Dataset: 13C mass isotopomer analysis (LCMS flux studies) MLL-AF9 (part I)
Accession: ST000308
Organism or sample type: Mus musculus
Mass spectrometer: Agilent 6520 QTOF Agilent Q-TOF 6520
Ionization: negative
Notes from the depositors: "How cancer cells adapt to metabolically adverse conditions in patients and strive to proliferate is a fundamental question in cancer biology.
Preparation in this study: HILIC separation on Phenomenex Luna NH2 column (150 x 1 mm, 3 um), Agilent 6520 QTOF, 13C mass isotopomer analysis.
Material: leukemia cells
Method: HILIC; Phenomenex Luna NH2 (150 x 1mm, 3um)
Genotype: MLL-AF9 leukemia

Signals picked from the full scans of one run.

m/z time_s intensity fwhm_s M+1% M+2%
293.175 234 1.1e4 18 22 -
130.086 236 6.9e4 35 - -
774.536 237 8.4e3 31 - -
764.502 241 7.5e3 57 - -
136.015 241 6.2e3 13 15 -
151.039 241 5.2e3 15 16 -
171.138 246 8.8e3 22 - -
367.357 253 5.1e3 32 28 -
157.122 259 3.8e4 23 10 -
207.011 262 5.0e3 16 - -
599.231 263 9.3e3 69 - -
790.517 265 6.0e3 53 - -
405.154 267 2.7e4 68 - -
289.100 271 2.2e4 24 20 8
406.157 272 9.6e3 67 - -
333.090 273 9.0e4 23 19 7
369.067 273 7.8e3 22 23 43
192.048 274 1.0e5 24 13 6
465.168 275 1.4e4 72 38 17
143.106 275 7.3e3 27 - -
164.070 285 2.2e4 23 12 -
116.071 286 6.3e3 39 10 -
857.518 292 6.0e4 28 - -
883.534 294 3.4e4 32 54 -
858.521 295 2.9e4 29 - -
747.517 298 7.1e4 33 45 14
203.082 300 6.8e3 20 - -
599.318 301 3.8e4 31 31 -
721.501 303 8.5e3 36 - -
597.303 304 6.4e3 30 - -
807.502 306 2.1e4 28 49 -
833.518 309 6.4e4 30 - -
859.532 311 3.6e4 35 49 16
834.523 313 3.2e4 30 30 -
773.533 313 2.4e4 36 52 -
182.012 313 1.0e4 30 - -
762.573 313 7.1e3 33 - -
737.536 315 5.4e4 47 43 -
571.288 315 6.9e3 37 - -
687.554 315 5.8e3 26 - -
761.576 317 1.4e4 40 - -
869.554 318 1.4e4 32 55 -
843.540 318 1.0e4 35 58 -
739.543 320 2.7e4 61 - -
775.547 320 9.7e3 57 - -
734.534 321 8.1e4 48 45 -
477.370 321 1.4e4 36 30 42
217.030 323 5.8e3 48 - -
776.549 323 5.6e3 64 46 -
215.032 324 1.2e4 45 - -
736.536 326 3.9e4 60 - -
996.014 327 4.0e4 4 19 -
805.988 327 2.4e4 4 - -
871.542 330 6.2e3 40 - -
135.030 331 3.7e4 30 8 -
249.031 331 5.3e3 84 - -
741.532 335 9.5e3 57 - -
763.588 335 6.2e3 49 - -
114.055 336 1.1e4 35 - -
596.474 336 8.1e3 42 49 26
805.984 340 5.4e3 4 - -
740.522 342 1.6e4 69 - -
742.527 348 7.3e3 89 - -
764.554 348 5.8e3 60 47 -
715.434 354 2.4e4 55 46 45
909.551 354 1.0e4 38 - -
660.553 355 6.2e3 71 - -
910.554 357 5.7e3 37 - -
766.517 359 4.2e4 50 - -
790.559 362 1.5e4 54 50 -
192.065 362 5.5e3 53 - -
767.520 363 1.9e4 51 - -
768.516 363 1.8e4 54 48 -
840.571 363 5.1e3 56 - -
686.611 370 6.7e3 174 - -
208.064 378 1.3e4 29 - -
885.550 389 1.7e5 43 50 17
130.050 392 3.2e4 47 - -
465.165 392 5.4e3 15 39 -
996.014 398 1.5e4 4 20 -
835.534 400 4.6e4 81 48 16
816.567 404 2.6e4 89 50 -
267.073 404 1.2e4 48 - -
809.518 405 9.0e3 89 50 -
792.532 406 6.0e4 73 47 44
465.161 407 5.5e3 44 - -
795.533 411 1.1e4 76 - -
175.042 418 8.3e3 443 - -
842.578 418 7.1e3 102 - -
465.157 418 5.2e3 12 - -
818.552 420 1.9e4 62 48 39
190.053 424 7.8e3 8 12 12
166.017 429 1.2e4 8 8 -
316.115 435 4.9e3 29 - -
242.079 437 1.7e4 41 - -
180.065 438 1.8e4 31 11 -
294.069 438 5.4e3 40 - -
292.071 439 1.3e4 43 - -
861.550 441 8.3e4 90 49 16
775.548 441 1.9e4 89 56 19
889.617 441 6.9e3 90 - -
888.604 445 1.3e4 97 - -
881.569 446 7.2e3 22 - -
381.109 449 1.2e4 21 - -
676.462 449 6.0e3 88 - -
124.007 450 4.4e5 17 3 5
271.003 450 1.3e4 15 - -
249.021 450 1.2e4 13 - -
572.480 453 2.2e5 89 - -
574.479 453 8.3e4 91 33 8
573.484 461 8.0e4 91 - -
753.542 469 5.6e3 60 - -
803.580 471 6.8e3 131 - -
802.575 475 1.6e4 119 - -
752.538 476 1.2e4 60 - -
782.503 476 1.1e4 31 - -
208.933 477 5.7e3 37 - -
754.532 479 6.6e3 55 44 -
828.587 479 5.3e3 117 - -
783.504 479 5.0e3 30 - -
659.539 483 1.3e4 92 - -
871.571 483 9.0e3 47 53 -
232.923 483 8.1e3 36 - -
738.508 486 1.6e4 92 48 -
673.480 487 6.8e3 85 - -
172.957 487 5.0e3 39 - -
784.512 488 9.2e3 40 53 16
258.920 488 8.9e3 36 20 -
847.644 488 6.4e3 199 75 -
661.535 488 6.0e3 73 - -
648.469 488 5.2e3 83 54 20
367.243 489 8.5e3 346 29 -
732.481 491 1.1e4 24 44 -
647.465 491 1.1e4 88 - -
300.038 492 3.2e4 14 11 7
758.497 500 3.5e4 33 45 13
118.050 500 1.8e4 24 - -
186.112 502 3.9e4 19 - -
221.011 502 2.0e4 15 - -
298.989 502 9.4e3 15 - -
186.044 502 6.9e3 15 - -
187.041 503 2.8e4 15 - -
216.067 503 1.5e4 15 - -
188.048 503 7.0e3 15 - -
270.974 503 6.0e3 23 - -
189.048 504 1.7e4 15 13 16
223.017 504 1.5e4 15 15 -
218.074 504 5.2e3 16 - -
300.996 505 5.3e3 7 - -
187.113 506 5.0e3 20 - -
996.014 509 1.8e4 4 22 -
805.988 509 7.1e3 4 - -
327.031 517 5.1e3 250 - -
781.552 523 6.3e3 114 - -
780.550 526 1.5e4 114 - -
524.298 527 2.0e4 14 31 6
764.532 527 6.9e3 117 - -
145.061 529 7.0e5 28 6 -
203.019 529 1.0e4 29 12 41
127.050 530 6.1e4 28 - -
778.552 532 3.1e4 111 49 -
109.040 532 6.1e3 27 - -
746.513 535 6.2e3 110 - -
804.567 538 9.5e3 144 - -
212.022 541 7.8e3 19 - -
325.032 543 1.2e4 155 - -
218.103 547 3.3e4 24 13 -
834.529 547 1.3e4 50 55 -
762.561 549 5.0e3 109 57 -
805.568 550 5.1e3 140 - -
673.481 551 6.3e3 99 - -
322.076 553 6.1e3 23 - -
715.511 554 7.0e3 131 - -
647.464 555 1.1e4 97 - -
128.035 559 1.8e5 25 6 1
838.396 561 1.8e4 32 46 -
113.035 570 2.6e4 22 - -
132.048 571 8.0e3 22 - -
740.522 572 7.2e3 142 - -
131.045 574 1.4e5 21 - -
114.020 574 1.7e4 21 7 -
192.032 580 1.7e4 19 - -
714.507 580 1.5e4 133 - -
146.046 582 6.4e3 19 - -
345.089 587 5.0e3 146 - -
217.082 591 1.9e4 21 - -
247.040 591 1.6e4 331 16 -
154.061 592 1.6e4 42 - -
219.091 595 7.7e3 22 - -
203.066 596 8.6e3 19 - -
256.058 599 9.1e3 15 9 -
187.071 600 1.9e4 20 11 -
214.047 608 4.0e4 17 9 2
249.033 608 7.4e3 318 - -
173.056 608 6.8e3 27 - -
135.029 612 1.8e4 27 7 -
810.529 615 1.6e4 74 50 -
761.517 625 5.2e3 74 - -
396.140 628 8.3e3 17 20 9
760.513 630 1.1e4 73 - -
